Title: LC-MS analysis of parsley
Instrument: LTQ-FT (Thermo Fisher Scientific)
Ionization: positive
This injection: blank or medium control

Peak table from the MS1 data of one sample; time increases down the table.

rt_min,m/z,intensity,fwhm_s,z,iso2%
87.23,736.6612,7.9e3,11,-,-
87.27,649.9939,1.1e4,15,-,-
87.27,480.4342,8.8e3,14,-,-
87.27,552.4974,7.3e3,15,-,-
87.27,690.6209,6.7e3,11,-,-
87.30,1381.2171,6.7e3,51,-,-
87.41,345.2819,9.5e3,15,1,-
87.41,736.6850,7.6e3,18,-,-
87.41,381.0508,4.8e3,18,-,-
87.45,613.9048,9.3e3,22,-,-
87.45,480.4502,8.7e3,26,-,-
87.45,690.6413,7.6e3,15,-,-
87.45,552.5160,6.7e3,26,-,-
87.45,1105.0009,6.5e3,15,-,-
87.49,650.0136,1.1e4,26,-,-
87.49,736.6790,7.7e3,20,-,-
87.49,442.0142,5.4e3,26,-,-
87.49,409.2733,5.0e3,26,-,-
87.52,442.0176,5.7e3,15,-,-
87.56,480.1574,5.1e3,113,-,-
87.60,650.0281,1.1e4,15,-,-
87.60,526.2152,1.1e4,9,-,-
87.60,480.4601,7.1e3,7,-,-
87.60,329.2871,6.9e3,26,-,-
87.63,324.2071,7.9e3,102,1,-
87.63,350.3054,4.8e3,22,-,-
87.74,650.0038,1.0e4,11,-,-
87.74,480.4414,8.9e3,15,-,-
87.74,613.8950,8.6e3,15,-,-
87.74,690.6293,7.7e3,20,-,-
87.74,552.5058,6.5e3,20,-,-
87.74,1104.9835,5.8e3,17,-,-
87.74,442.0069,5.8e3,15,-,-
87.74,409.2666,5.2e3,13,-,-
87.78,736.6648,7.6e3,15,-,-
87.78,1381.2103,7.4e3,13,-,-
87.85,526.2025,8.9e3,7,-,-
87.89,613.8731,6.7e3,26,-,-
87.93,526.1763,1.1e4,18,-,-
87.93,649.9835,9.4e3,18,-,-
87.93,1381.1573,7.7e3,13,-,-
87.93,736.6426,7.0e3,22,-,-
87.93,690.6058,5.9e3,20,-,-
87.93,441.9936,4.9e3,18,-,-
87.96,471.2461,9.7e3,13,-,-
88.00,526.1840,8.9e3,15,-,-
88.00,581.5723,8.5e3,13,-,-
88.00,1104.9553,4.9e3,15,-,-
88.03,649.9730,1.1e4,11,-,-
88.03,480.4202,8.0e3,22,-,-
88.03,613.8650,7.1e3,9,-,-
88.03,690.5949,6.7e3,11,-,-
88.03,1104.9369,6.1e3,15,-,-
88.03,526.1644,5.0e3,22,-,-
88.07,329.2871,7.8e3,24,-,-
88.11,526.2037,8.6e3,20,-,-
88.14,581.5999,1.1e4,7,-,-
88.14,650.0150,9.6e3,18,-,-
88.14,526.2104,9.0e3,11,-,-
88.18,341.2507,9.4e3,31,-,-
88.18,736.6711,6.3e3,18,-,-
88.22,266.2326,1.1e4,29,-,-
88.22,581.5924,9.6e3,20,-,-
88.22,581.5833,9.4e3,13,-,-
88.22,526.1946,8.4e3,22,-,-
88.22,650.0028,7.9e3,13,-,-
88.22,1381.2153,7.5e3,18,-,-
88.22,613.9028,6.1e3,18,-,-
88.29,480.4376,6.6e3,18,-,-
88.33,526.1863,1.1e4,18,-,-
88.33,649.9903,9.6e3,13,-,-
88.33,552.4970,6.2e3,18,-,-
88.33,1104.9670,5.7e3,15,-,-
88.40,613.8517,8.4e3,20,-,-
88.40,480.4093,7.5e3,18,-,-
88.40,328.2748,6.0e3,77,-,-
88.40,552.4682,5.7e3,22,-,-
88.40,359.2612,4.7e3,37,-,-
88.44,354.3187,1.0e4,305,-,-
88.44,784.5755,6.8e3,61,-,-
88.47,526.1589,1.0e4,15,-,-
88.47,526.1507,7.2e3,9,-,-
88.47,736.6180,7.2e3,18,-,-
88.47,581.5321,6.0e3,7,-,-
88.47,480.4015,5.1e3,15,-,-
88.51,581.5539,9.7e3,11,-,-
88.51,649.9700,9.0e3,13,-,-
88.51,526.1702,8.9e3,24,-,-
88.51,613.8614,7.1e3,15,-,-
88.51,690.5816,6.6e3,20,-,-
88.51,690.5904,5.4e3,15,-,-
88.51,480.4173,5.0e3,18,-,-
88.55,526.1636,1.1e4,20,-,-
88.55,341.2507,9.8e3,44,-,-
88.62,649.9801,9.4e3,29,-,-
88.62,480.4236,8.1e3,18,-,-
88.66,329.2871,7.7e3,40,-,-
88.66,552.4895,5.9e3,22,-,-
88.70,649.9883,1.1e4,18,-,-
88.70,480.4298,8.7e3,11,-,-
